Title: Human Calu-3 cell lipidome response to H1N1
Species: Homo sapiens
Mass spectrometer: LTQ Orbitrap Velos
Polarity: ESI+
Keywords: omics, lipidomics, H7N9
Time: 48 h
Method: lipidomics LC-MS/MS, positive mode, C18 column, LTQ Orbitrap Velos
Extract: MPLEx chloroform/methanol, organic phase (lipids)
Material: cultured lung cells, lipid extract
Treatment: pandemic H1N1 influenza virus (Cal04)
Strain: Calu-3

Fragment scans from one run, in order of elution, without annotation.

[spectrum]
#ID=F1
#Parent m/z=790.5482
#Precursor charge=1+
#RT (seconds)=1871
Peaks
ion 184.059: 63
ion 591.492: 45
ion 603.415: 24
ion 605.635: 1000
ion 668.577: 21
ion 690.625: 33
ion 692.696: 38
ion 703.691: 34
ion 705.297: 42
ion 716.491: 28
ion 731.464: 63
ion 747.465: 52
ion 754.622: 64
ion 761.118: 30
ion 772.650: 146
ion 773.743: 63

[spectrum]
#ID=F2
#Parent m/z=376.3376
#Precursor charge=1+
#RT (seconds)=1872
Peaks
ion 102.015: 119
ion 149.085: 151
ion 151.188: 358
ion 157.122: 81
ion 175.107: 71
ion 201.183: 71
ion 233.044: 125
ion 235.163: 221
ion 236.114: 94
ion 243.081: 73
ion 244.053: 126
ion 248.263: 118
ion 251.077: 69
ion 273.295: 158
ion 288.045: 254
ion 291.871: 99
ion 298.223: 87
ion 302.205: 177
ion 305.142: 77
ion 306.341: 163
ion 320.221: 331
ion 321.272: 93
ion 333.208: 146
ion 334.253: 249
ion 341.177: 142
ion 358.298: 884
ion 359.350: 1000
ion 362.786: 69

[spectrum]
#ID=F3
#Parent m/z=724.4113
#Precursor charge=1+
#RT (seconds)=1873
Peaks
ion 191.140: 34
ion 192.144: 18
ion 213.122: 309
ion 214.125: 172
ion 532.271: 283
ion 533.274: 749
ion 534.276: 263
ion 724.411: 1000

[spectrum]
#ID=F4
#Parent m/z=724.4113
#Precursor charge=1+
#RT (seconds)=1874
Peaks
ion 213.071: 36
ion 532.333: 423
ion 533.272: 1000
ion 534.292: 342
ion 706.543: 22
ion 724.403: 875

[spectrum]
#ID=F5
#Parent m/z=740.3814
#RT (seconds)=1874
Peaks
ion 94.970: 28
ion 108.074: 23
ion 109.037: 27
ion 110.940: 23
ion 146.979: 46
ion 155.849: 26
ion 184.071: 34
ion 207.004: 28
ion 229.096: 93
ion 230.100: 62
ion 238.031: 23
ion 522.242: 43
ion 548.248: 85
ion 549.246: 167
ion 550.246: 118
ion 576.801: 27
ion 718.134: 23
ion 718.170: 23
ion 740.379: 1000

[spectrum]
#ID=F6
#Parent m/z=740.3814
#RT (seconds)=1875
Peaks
ion 440.305: 40
ion 522.354: 109
ion 547.519: 44
ion 548.278: 327
ion 549.311: 1000
ion 550.238: 594
ion 594.287: 55
ion 597.384: 35
ion 624.307: 41
ion 628.696: 38
ion 641.636: 41
ion 655.177: 55
ion 665.485: 62
ion 666.426: 52
ion 677.156: 44
ion 679.357: 37
ion 680.395: 141
ion 681.556: 359
ion 682.631: 71
ion 695.582: 95
ion 696.326: 87
ion 697.430: 64
ion 704.714: 88
ion 713.156: 45
ion 721.804: 129
ion 722.758: 56
ion 723.528: 351
ion 730.823: 37

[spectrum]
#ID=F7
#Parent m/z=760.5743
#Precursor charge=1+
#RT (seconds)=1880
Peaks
ion 184.003: 1000
ion 281.125: 57
ion 282.012: 35
ion 283.001: 39
ion 299.198: 110
ion 355.188: 35
ion 430.132: 25
ion 431.339: 21
ion 485.369: 215
ion 496.351: 31
ion 503.214: 23
ion 504.301: 39
ion 505.202: 89
ion 506.182: 20
ion 547.301: 23
ion 575.630: 57
ion 606.701: 46
ion 617.582: 33
ion 662.655: 24
ion 675.106: 50
ion 687.678: 33
ion 692.439: 48
ion 700.422: 53
ion 701.299: 24
ion 702.398: 27
ion 728.461: 29
ion 742.531: 111
ion 743.490: 210

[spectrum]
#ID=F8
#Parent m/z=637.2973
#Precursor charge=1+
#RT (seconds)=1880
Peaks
ion 337.019: 76
ion 393.081: 165
ion 469.111: 45
ion 525.172: 400
ion 581.234: 1000
ion 637.296: 159

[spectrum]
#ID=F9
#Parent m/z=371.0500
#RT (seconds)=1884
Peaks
ion 111.019: 37
ion 129.007: 210
ion 147.003: 208
ion 195.053: 144
ion 241.101: 290
ion 253.058: 23
ion 259.133: 1000
ion 268.258: 43
ion 268.883: 33
ion 283.315: 24
ion 286.953: 35
ion 295.013: 104
ion 311.122: 144
ion 313.228: 36
ion 328.977: 859
ion 353.127: 442
ion 354.996: 825

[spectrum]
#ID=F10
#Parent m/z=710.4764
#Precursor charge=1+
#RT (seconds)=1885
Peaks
ion 339.106: 98
ion 341.972: 110
ion 379.461: 70
ion 403.314: 235
ion 404.281: 109
ion 412.067: 66
ion 415.338: 120
ion 454.427: 78
ion 482.302: 69
ion 483.340: 66
ion 551.940: 95
ion 563.331: 74
ion 578.588: 62
ion 625.292: 103
ion 629.779: 162
ion 635.956: 124
ion 636.678: 404
ion 649.803: 132
ion 650.638: 157
ion 652.523: 593
ion 665.574: 133
ion 666.499: 92
ion 674.365: 189
ion 680.387: 145
ion 682.264: 151
ion 692.600: 1000
ion 693.557: 544
ion 701.144: 161

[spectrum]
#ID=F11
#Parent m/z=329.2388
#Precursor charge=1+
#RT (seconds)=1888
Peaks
ion 98.948: 40
ion 115.145: 68
ion 131.161: 31
ion 133.033: 45
ion 174.994: 133
ion 177.088: 93
ion 187.043: 75
ion 188.999: 41
ion 197.101: 85
ion 201.066: 36
ion 203.061: 109
ion 209.093: 314
ion 217.124: 36
ion 219.253: 80
ion 250.952: 687
ion 253.010: 1000
ion 253.911: 39
ion 255.107: 96
ion 256.119: 37
ion 269.139: 91
ion 270.029: 42
ion 271.069: 83
ion 273.106: 37
ion 279.239: 29
ion 288.060: 36
ion 301.964: 45
ion 311.197: 685
ion 312.131: 179

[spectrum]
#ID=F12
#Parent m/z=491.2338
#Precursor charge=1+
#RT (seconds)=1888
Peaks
ion 207.972: 31
ion 208.981: 53
ion 222.973: 24
ion 223.975: 128
ion 224.976: 1000
ion 263.233: 26
ion 487.202: 119
ion 488.215: 26
ion 489.217: 404
ion 491.232: 606

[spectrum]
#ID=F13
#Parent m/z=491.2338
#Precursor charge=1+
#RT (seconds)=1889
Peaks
ion 206.950: 45
ion 263.210: 49
ion 297.235: 18
ion 393.271: 16
ion 430.725: 29
ion 431.407: 56
ion 432.936: 17
ion 435.290: 22
ion 447.293: 29
ion 449.096: 21
ion 455.347: 33
ion 470.316: 18
ion 473.240: 259
ion 474.199: 22
ion 482.249: 42
ion 483.130: 17
ion 486.230: 49
ion 487.218: 107
ion 488.201: 134
ion 489.235: 805
ion 491.236: 1000

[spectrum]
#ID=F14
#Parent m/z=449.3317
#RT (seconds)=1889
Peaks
ion 95.084: 95
ion 109.100: 97
ion 113.961: 99
ion 157.003: 91
ion 179.032: 191
ion 181.032: 102
ion 203.059: 82
ion 243.014: 113
ion 255.027: 83
ion 273.818: 87
ion 281.962: 91
ion 330.845: 84
ion 358.894: 297
ion 360.890: 416
ion 375.174: 85
ion 387.854: 89
ion 408.781: 106
ion 409.782: 1000
ion 419.778: 171
ion 436.938: 95

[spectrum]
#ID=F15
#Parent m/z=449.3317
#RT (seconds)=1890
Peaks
ion 117.113: 76
ion 123.052: 101
ion 196.073: 73
ion 210.005: 59
ion 239.176: 73
ion 243.015: 103
ion 255.013: 63
ion 261.102: 83
ion 267.175: 47
ion 279.316: 59
ion 301.131: 64
ion 313.173: 56
ion 329.220: 93
ion 349.741: 66
ion 361.153: 61
ion 367.266: 63
ion 375.345: 47
ion 389.229: 113
ion 391.225: 154
ion 393.139: 509
ion 407.470: 97
ion 408.149: 68
ion 413.184: 100
ion 417.249: 59
ion 421.317: 45
ion 428.267: 76
ion 431.255: 1000
ion 432.240: 312

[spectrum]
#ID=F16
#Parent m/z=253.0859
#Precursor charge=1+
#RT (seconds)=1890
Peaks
ion 95.084: 178
ion 97.100: 88
ion 98.983: 63
ion 108.925: 970
ion 109.100: 187
ion 116.966: 690
ion 121.099: 62
ion 123.115: 103
ion 126.935: 121
ion 132.961: 276
ion 135.115: 63
ion 137.094: 79
ion 138.990: 64
ion 150.953: 211
ion 168.981: 1000
ion 193.000: 127
ion 195.033: 539
ion 196.167: 82
ion 197.116: 59
ion 211.025: 61
ion 211.912: 59
ion 229.920: 707
ion 235.126: 64
ion 235.143: 72
ion 235.162: 74
ion 235.180: 56
ion 235.201: 73
ion 239.915: 168

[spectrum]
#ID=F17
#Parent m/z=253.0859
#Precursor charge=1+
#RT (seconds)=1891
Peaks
ion 97.129: 36
ion 111.057: 26
ion 123.065: 44
ion 125.060: 25
ion 141.144: 44
ion 147.124: 40
ion 150.968: 43
ion 168.996: 73
ion 174.968: 41
ion 177.043: 108
ion 193.036: 297
ion 195.006: 978
ion 195.857: 24
ion 197.074: 24
ion 207.247: 89
ion 209.085: 35
ion 210.981: 644
ion 217.134: 134
ion 225.211: 29
ion 235.106: 1000
ion 235.986: 43

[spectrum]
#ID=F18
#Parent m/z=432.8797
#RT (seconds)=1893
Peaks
ion 98.877: 25
ion 209.005: 55
ion 211.009: 98
ion 311.379: 28
ion 319.009: 102
ion 320.909: 1000
ion 322.917: 721
ion 377.141: 66
ion 414.342: 38
ion 415.391: 178
ion 416.366: 27

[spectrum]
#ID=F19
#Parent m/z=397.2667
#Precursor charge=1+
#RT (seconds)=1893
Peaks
ion 95.084: 453
ion 106.101: 229
ion 109.100: 763
ion 111.114: 256
ion 112.075: 558
ion 121.063: 411
ion 123.079: 374
ion 123.115: 486
ion 125.095: 694
ion 135.079: 290
ion 136.062: 216
ion 142.056: 256
ion 163.838: 245
ion 171.099: 1000
ion 189.109: 506
ion 202.130: 231
ion 238.222: 221
ion 245.135: 309
ion 338.195: 904
ion 356.211: 300
ion 379.273: 416

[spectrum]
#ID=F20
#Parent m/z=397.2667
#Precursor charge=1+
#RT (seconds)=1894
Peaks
ion 97.131: 99
ion 124.112: 62
ion 151.184: 94
ion 209.089: 62
ion 227.163: 138
ion 236.263: 65
ion 273.289: 56
ion 284.007: 64
ion 297.118: 62
ion 299.254: 54
ion 323.220: 84
ion 333.189: 147
ion 337.197: 278
ion 338.254: 348
ion 340.197: 74
ion 341.160: 149
ion 351.311: 52
ion 352.284: 75
ion 354.199: 55
ion 355.014: 60
ion 359.112: 71
ion 361.300: 121
ion 365.044: 52
ion 370.036: 69
ion 378.334: 102
ion 379.186: 1000
ion 380.323: 395
ion 388.346: 90

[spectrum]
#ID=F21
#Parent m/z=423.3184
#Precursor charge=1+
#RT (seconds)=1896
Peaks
ion 311.234: 43
ion 321.353: 29
ion 353.410: 21
ion 363.233: 23
ion 365.257: 23
ion 367.247: 273
ion 381.373: 21
ion 382.253: 1000
ion 405.362: 165
ion 406.215: 53
ion 414.921: 33

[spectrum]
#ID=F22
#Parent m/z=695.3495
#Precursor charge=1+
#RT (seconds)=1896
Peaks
ion 92.956: 75
ion 102.091: 63
ion 124.056: 81
ion 146.980: 100
ion 184.070: 1000
ion 185.075: 229
ion 186.074: 130
ion 216.128: 71
ion 294.946: 97
ion 329.238: 848
ion 330.241: 187
ion 504.205: 92
ion 506.343: 98
ion 575.491: 120
ion 644.342: 80

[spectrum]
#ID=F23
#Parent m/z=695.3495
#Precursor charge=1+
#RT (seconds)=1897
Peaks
ion 184.021: 120
ion 185.045: 127
ion 329.263: 263
ion 381.195: 107
ion 469.443: 201
ion 506.282: 122
ion 507.332: 202
ion 533.323: 106
ion 552.164: 154
ion 554.383: 105
ion 571.569: 236
ion 575.418: 138
ion 579.260: 125
ion 597.535: 328
ion 629.177: 115
ion 632.979: 87
ion 635.419: 479
ion 636.399: 333
ion 637.384: 467
ion 638.404: 127
ion 649.539: 146
ion 650.511: 150
ion 659.508: 178
ion 676.571: 387
ion 677.464: 1000
ion 678.470: 179
ion 681.250: 117
ion 686.445: 102

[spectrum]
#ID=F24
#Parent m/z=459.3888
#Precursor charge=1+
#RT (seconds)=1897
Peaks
ion 116.974: 34
ion 132.005: 25
ion 134.000: 191
ion 134.984: 44
ion 158.000: 128
ion 173.030: 57
ion 175.026: 1000
ion 193.036: 31
ion 316.899: 23
ion 400.991: 26
ion 401.240: 76
ion 403.197: 96

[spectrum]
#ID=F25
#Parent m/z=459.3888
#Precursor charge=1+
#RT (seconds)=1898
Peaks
ion 117.089: 35
ion 135.068: 43
ion 157.004: 33
ion 157.965: 70
ion 173.008: 65
ion 174.128: 49
ion 175.020: 1000
ion 193.027: 41
ion 219.203: 30
ion 251.214: 48
ion 296.136: 45
ion 301.095: 36
ion 325.907: 34
ion 371.205: 142
ion 387.295: 61
ion 399.200: 219
ion 400.327: 190
ion 401.214: 569
ion 402.385: 66
ion 403.180: 385
ion 405.443: 40
ion 415.377: 85
ion 416.339: 77
ion 417.188: 62
ion 423.338: 125
ion 431.424: 31
ion 441.368: 349
ion 442.420: 243

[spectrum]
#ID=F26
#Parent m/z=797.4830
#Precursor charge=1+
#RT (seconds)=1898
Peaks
ion 120.964: 20
ion 121.037: 20
ion 146.979: 173
ion 164.918: 68
ion 184.070: 1000
ion 185.074: 126
ion 318.866: 21
ion 411.126: 20
ion 417.855: 25
ion 491.233: 27
ion 592.567: 62
ion 614.481: 58
ion 656.491: 33
ion 738.537: 149
ion 783.747: 23
ion 797.490: 403

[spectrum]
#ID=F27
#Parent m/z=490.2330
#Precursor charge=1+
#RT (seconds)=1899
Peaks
ion 95.084: 72
ion 97.100: 53
ion 109.100: 56
ion 121.100: 25
ion 123.115: 28
ion 133.099: 25
ion 205.971: 58
ion 206.980: 42
ion 207.983: 40
ion 208.981: 25
ion 222.973: 981
ion 223.975: 1000
ion 224.976: 538
ion 485.196: 28
ion 486.201: 37
ion 487.208: 78
ion 488.216: 81
ion 490.231: 78

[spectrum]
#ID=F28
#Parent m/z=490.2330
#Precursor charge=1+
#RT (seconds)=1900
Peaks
ion 206.019: 24
ion 263.230: 60
ion 369.148: 27
ion 371.329: 22
ion 391.428: 23
ion 401.206: 54
ion 402.072: 126
ion 430.323: 37
ion 431.413: 27
ion 432.368: 50
ion 433.235: 29
ion 445.300: 34
ion 449.033: 54
ion 454.397: 41
ion 455.242: 20
ion 458.448: 30
ion 463.408: 25
ion 469.236: 37
ion 470.407: 25
ion 471.329: 160
ion 472.379: 157
ion 473.378: 122
ion 481.441: 86
ion 485.299: 29
ion 486.470: 108
ion 487.238: 1000
ion 488.235: 845
ion 490.238: 951

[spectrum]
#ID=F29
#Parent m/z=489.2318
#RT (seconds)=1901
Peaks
ion 95.084: 54
ion 97.100: 69
ion 109.100: 55
ion 111.116: 34
ion 119.084: 21
ion 121.100: 23
ion 123.115: 31
ion 133.099: 29
ion 135.115: 20
ion 147.115: 28
ion 149.130: 23
ion 151.110: 18
ion 161.130: 25
ion 163.146: 21
ion 175.146: 21
ion 205.971: 26
ion 206.980: 36
ion 222.973: 800
ion 223.975: 94
ion 224.976: 79
ion 245.223: 17
ion 263.233: 61
ion 279.228: 34
ion 400.979: 20
ion 485.199: 121
ion 486.201: 244
ion 487.213: 532
ion 489.229: 1000

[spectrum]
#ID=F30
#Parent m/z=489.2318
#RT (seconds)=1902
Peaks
ion 205.101: 23
ion 263.283: 72
ion 303.218: 23
ion 325.151: 24
ion 342.340: 41
ion 343.223: 23
ion 369.265: 47
ion 376.776: 22
ion 401.027: 148
ion 402.052: 30
ion 407.311: 48
ion 417.362: 22
ion 429.286: 52
ion 430.263: 23
ion 431.230: 78
ion 433.157: 121
ion 445.490: 36
ion 447.068: 55
ion 453.175: 21
ion 458.334: 22
ion 469.347: 41
ion 470.417: 131
ion 471.431: 204
ion 472.421: 66
ion 481.109: 77
ion 485.259: 134
ion 486.285: 155
ion 487.239: 1000

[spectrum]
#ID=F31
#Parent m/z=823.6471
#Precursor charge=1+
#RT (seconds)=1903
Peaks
ion 184.105: 24
ion 423.371: 1000
ion 509.496: 24
ion 511.062: 27
ion 539.194: 58
ion 541.279: 26
ion 640.516: 32
ion 736.481: 53
ion 749.544: 26
ion 764.592: 295
ion 781.548: 20
ion 787.560: 36
ion 805.312: 63
ion 805.990: 30

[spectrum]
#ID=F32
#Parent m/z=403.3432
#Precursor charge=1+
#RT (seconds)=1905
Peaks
ion 175.068: 34
ion 176.110: 38
ion 177.151: 30
ion 220.133: 23
ion 241.259: 28
ion 248.177: 40
ion 254.213: 24
ion 257.221: 28
ion 258.262: 23
ion 259.192: 31
ion 271.269: 26
ion 272.125: 50
ion 273.230: 37
ion 277.252: 32
ion 284.290: 37
ion 286.248: 26
ion 325.328: 23
ion 342.398: 26
ion 343.325: 26
ion 356.339: 26
ion 357.355: 52
ion 365.359: 67
ion 366.359: 232
ion 367.292: 568
ion 367.941: 23
ion 383.367: 49
ion 384.324: 430
ion 385.306: 1000

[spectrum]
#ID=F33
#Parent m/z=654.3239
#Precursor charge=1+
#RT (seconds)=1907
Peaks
ion 187.003: 72
ion 297.196: 73
ion 298.868: 92
ion 309.292: 84
ion 348.359: 74
ion 365.262: 91
ion 369.065: 280
ion 370.042: 84
ion 371.199: 202
ion 408.120: 66
ion 416.166: 129
ion 466.537: 86
ion 490.434: 65
ion 536.614: 125
ion 594.369: 388
ion 595.407: 208
ion 598.334: 238
ion 606.587: 77
ion 608.547: 72
ion 610.163: 87
ion 612.246: 95
ion 622.333: 79
ion 631.763: 69
ion 636.521: 721
ion 637.434: 1000
ion 638.189: 301
ion 645.329: 115
ion 647.963: 106

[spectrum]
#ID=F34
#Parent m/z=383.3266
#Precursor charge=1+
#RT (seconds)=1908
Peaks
ion 95.108: 69
ion 109.024: 94
ion 177.132: 67
ion 185.077: 103
ion 189.190: 90
ion 199.148: 162
ion 223.091: 113
ion 231.172: 62
ion 239.237: 49
ion 242.120: 46
ion 243.096: 76
ion 245.120: 162
ion 247.105: 49
ion 251.063: 49
ion 271.277: 84
ion 284.861: 62
ion 317.183: 43
ion 323.229: 500
ion 324.244: 146
ion 325.343: 190
ion 327.236: 95
ion 339.346: 159
ion 342.259: 667
ion 343.033: 48
ion 347.153: 55
ion 355.237: 146
ion 365.292: 1000
ion 366.298: 133

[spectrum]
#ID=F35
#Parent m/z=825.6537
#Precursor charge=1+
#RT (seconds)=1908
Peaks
ion 146.979: 107
ion 184.070: 1000
ion 185.073: 64
ion 316.680: 42
ion 335.900: 41
ion 365.774: 52
ion 472.776: 43
ion 495.650: 44
ion 541.181: 64
ion 608.866: 45
ion 620.599: 68
ion 640.477: 44
ion 642.511: 97
ion 681.736: 45
ion 766.570: 180

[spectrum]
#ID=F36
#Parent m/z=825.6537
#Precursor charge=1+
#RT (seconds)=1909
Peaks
ion 184.041: 95
ion 207.918: 43
ion 383.265: 35
ion 390.246: 55
ion 404.092: 43
ion 423.218: 499
ion 424.285: 1000
ion 425.321: 466
ion 465.333: 41
ion 541.075: 83
ion 543.475: 46
ion 575.509: 38
ion 639.364: 57
ion 640.601: 52
ion 642.643: 115
ion 668.510: 40
ion 684.826: 43
ion 721.366: 34
ion 738.742: 39
ion 765.647: 121
ion 766.674: 657
ion 767.636: 58
ion 781.637: 62
ion 782.598: 97
ion 789.425: 44
ion 801.621: 76
ion 807.633: 233
ion 808.370: 204

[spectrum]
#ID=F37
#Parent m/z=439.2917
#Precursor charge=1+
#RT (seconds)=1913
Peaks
ion 123.068: 48
ion 211.121: 88
ion 244.187: 51
ion 267.129: 72
ion 298.977: 52
ion 302.225: 42
ion 305.692: 58
ion 324.963: 396
ion 327.143: 78
ion 333.127: 47
ion 335.214: 41
ion 353.431: 41
ion 360.187: 59
ion 365.131: 107
ion 379.342: 291
ion 380.203: 122
ion 381.150: 154
ion 383.262: 176
ion 393.307: 79
ion 394.482: 61
ion 395.126: 43
ion 403.315: 169
ion 411.214: 108
ion 421.341: 1000
ion 422.334: 302
ion 423.183: 129
ion 429.266: 53
ion 430.413: 44

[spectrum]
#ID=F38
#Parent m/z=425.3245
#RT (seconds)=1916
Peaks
ion 215.085: 37
ion 293.078: 22
ion 313.161: 40
ion 323.220: 34
ion 327.376: 23
ion 329.207: 30
ion 347.123: 24
ion 363.157: 39
ion 365.155: 87
ion 367.286: 93
ion 369.295: 48
ion 381.247: 59
ion 383.281: 51
ion 384.175: 1000
ion 386.951: 28
ion 389.384: 21
ion 393.174: 32
ion 407.249: 339
ion 408.347: 96
ion 416.877: 25

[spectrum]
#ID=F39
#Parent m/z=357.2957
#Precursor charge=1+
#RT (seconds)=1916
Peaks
ion 95.084: 21
ion 115.037: 125
ion 209.911: 59
ion 227.922: 534
ion 237.917: 147
ion 258.801: 24
ion 265.937: 33
ion 267.964: 240
ion 276.811: 117
ion 279.952: 33
ion 286.806: 53
ion 287.003: 34
ion 298.842: 47
ion 316.854: 1000
ion 317.857: 51
ion 326.849: 264

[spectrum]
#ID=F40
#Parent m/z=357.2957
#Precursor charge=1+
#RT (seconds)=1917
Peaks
ion 133.004: 184
ion 152.201: 34
ion 157.088: 26
ion 203.158: 80
ion 207.251: 40
ion 217.016: 54
ion 226.124: 79
ion 227.112: 87
ion 245.222: 478
ion 255.064: 26
ion 260.161: 25
ion 266.995: 61
ion 273.269: 71
ion 278.329: 80
ion 283.145: 62
ion 291.109: 151
ion 294.211: 23
ion 295.710: 88
ion 296.326: 36
ion 297.288: 103
ion 299.207: 246
ion 313.327: 141
ion 314.174: 30
ion 315.177: 60
ion 316.092: 30
ion 321.344: 176
ion 339.220: 1000
ion 340.110: 214

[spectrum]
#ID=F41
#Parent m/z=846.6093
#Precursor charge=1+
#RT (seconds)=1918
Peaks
ion 184.016: 58
ion 464.343: 34
ion 482.536: 39
ion 545.296: 36
ion 562.260: 64
ion 564.273: 59
ion 586.640: 47
ion 605.636: 41
ion 639.698: 35
ion 660.664: 95
ion 661.675: 1000
ion 663.539: 38
ion 679.540: 38
ion 723.335: 49
ion 726.616: 41
ion 744.327: 38
ion 745.457: 47
ion 756.349: 35
ion 759.443: 34
ion 786.574: 78
ion 787.513: 288
ion 788.835: 74
ion 797.475: 40
ion 802.626: 54
ion 803.612: 56
ion 810.494: 96
ion 828.639: 451
ion 829.565: 151

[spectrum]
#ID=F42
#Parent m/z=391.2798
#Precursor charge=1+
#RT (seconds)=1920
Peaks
ion 113.078: 528
ion 141.097: 34
ion 148.947: 543
ion 166.999: 98
ion 232.973: 40
ion 251.123: 54
ion 261.071: 1000
ion 279.086: 713
ion 331.259: 48
ion 333.231: 29
ion 335.208: 24
ion 345.269: 22
ion 347.173: 30
ion 350.324: 27
ion 373.248: 209
ion 374.200: 39
ion 382.275: 20

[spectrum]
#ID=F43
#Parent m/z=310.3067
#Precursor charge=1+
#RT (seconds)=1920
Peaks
ion 128.120: 28
ion 135.070: 22
ion 139.050: 21
ion 163.010: 32
ion 184.160: 42
ion 198.219: 31
ion 212.246: 71
ion 219.072: 22
ion 225.099: 22
ion 226.172: 35
ion 235.123: 33
ion 237.186: 21
ion 240.254: 30
ion 250.057: 45
ion 252.101: 38
ion 254.187: 42
ion 268.160: 46
ion 269.067: 21
ion 275.232: 568
ion 282.080: 24
ion 292.191: 148
ion 293.263: 1000

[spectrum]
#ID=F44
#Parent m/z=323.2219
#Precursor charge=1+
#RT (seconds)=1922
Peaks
ion 111.091: 48
ion 127.170: 26
ion 153.195: 61
ion 156.093: 20
ion 167.182: 32
ion 191.223: 28
ion 193.210: 25
ion 195.176: 66
ion 196.022: 22
ion 196.950: 26
ion 199.085: 20
ion 209.048: 147
ion 211.051: 160
ion 212.926: 20
ion 215.076: 45
ion 223.190: 24
ion 227.276: 23
ion 231.212: 48
ion 239.115: 21
ion 262.267: 36
ion 263.154: 177
ion 279.152: 49
ion 281.214: 143
ion 287.142: 50
ion 295.268: 48
ion 301.993: 44
ion 305.234: 1000
ion 306.199: 66

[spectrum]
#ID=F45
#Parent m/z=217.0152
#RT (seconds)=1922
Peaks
ion 111.042: 15
ion 114.090: 19
ion 115.049: 6
ion 138.991: 11
ion 155.068: 62
ion 157.095: 21
ion 158.010: 6
ion 158.946: 9
ion 173.078: 44
ion 174.968: 8
ion 175.982: 10
ion 177.006: 37
ion 187.002: 9
ion 199.094: 9
ion 217.015: 1000

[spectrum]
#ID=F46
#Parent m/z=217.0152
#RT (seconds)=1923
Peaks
ion 111.046: 21
ion 119.031: 71
ion 143.123: 100
ion 145.889: 22
ion 155.136: 202
ion 156.109: 41
ion 157.127: 1000
ion 158.058: 227
ion 172.031: 51
ion 173.148: 308
ion 175.139: 121
ion 176.052: 288
ion 183.110: 81
ion 185.106: 45
ion 199.138: 397
ion 200.139: 163

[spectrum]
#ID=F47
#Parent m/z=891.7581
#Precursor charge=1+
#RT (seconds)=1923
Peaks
ion 108.030: 41
ion 122.152: 46
ion 142.946: 54
ion 149.961: 44
ion 152.158: 42
ion 184.071: 75
ion 220.095: 43
ion 223.975: 99
ion 224.975: 521
ion 238.056: 37
ion 408.694: 51
ion 463.213: 85
ion 487.201: 72
ion 489.217: 292
ion 490.230: 94
ion 491.232: 1000
ion 544.463: 52
ion 623.251: 38
ion 650.616: 42
ion 787.151: 43
ion 804.548: 262

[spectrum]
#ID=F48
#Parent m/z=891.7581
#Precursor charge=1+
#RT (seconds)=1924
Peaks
ion 299.928: 45
ion 461.319: 48
ion 489.213: 55
ion 490.181: 142
ion 491.268: 1000
ion 491.875: 58
ion 605.952: 70
ion 607.416: 321
ion 609.454: 78
ion 693.641: 67
ion 708.620: 79
ion 793.849: 50
ion 803.674: 79
ion 804.698: 512
ion 805.739: 64
ion 806.709: 46
ion 815.618: 77
ion 817.568: 84
ion 831.285: 62
ion 832.464: 134
ion 833.439: 59
ion 835.479: 74
ion 853.696: 42
ion 860.712: 59
ion 864.911: 83
ion 873.502: 120
ion 874.609: 139
ion 882.831: 99

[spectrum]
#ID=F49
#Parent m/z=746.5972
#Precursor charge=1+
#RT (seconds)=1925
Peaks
ion 184.100: 1000
ion 185.081: 167
ion 309.146: 35
ion 340.693: 56
ion 463.234: 272
ion 464.248: 34
ion 530.289: 41
ion 547.352: 33
ion 606.641: 129
ion 624.520: 34
ion 649.596: 84
ion 657.058: 30
ion 659.376: 36
ion 673.322: 33
ion 679.364: 30
ion 687.509: 83
ion 688.640: 36
ion 689.427: 117
ion 691.749: 43
ion 703.455: 49
ion 711.453: 75
ion 712.510: 35
ion 720.054: 31
ion 729.402: 304
ion 730.321: 292
ion 731.870: 41
ion 737.918: 36
ion 739.067: 41

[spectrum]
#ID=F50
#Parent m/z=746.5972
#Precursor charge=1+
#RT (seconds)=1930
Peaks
ion 183.962: 1000
ion 193.159: 22
ion 219.142: 25
ion 339.328: 52
ion 402.253: 25
ion 426.427: 27
ion 463.225: 67
ion 481.278: 33
ion 504.331: 96
ion 547.418: 47
ion 561.443: 54
ion 605.633: 274
ion 608.321: 23
ion 623.759: 34
ion 624.456: 71
ion 626.388: 44
ion 627.521: 31
ion 634.521: 30
ion 649.073: 24
ion 661.481: 37
ion 662.639: 23
ion 670.564: 22
ion 688.630: 59
ion 690.614: 56
ion 693.440: 26
ion 711.223: 55
ion 728.462: 191
ion 729.567: 154

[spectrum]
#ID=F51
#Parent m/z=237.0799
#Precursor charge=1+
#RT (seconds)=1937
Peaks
ion 116.966: 1000
ion 134.977: 112
ion 152.987: 32
ion 195.033: 831
ion 227.922: 23
ion 237.080: 26
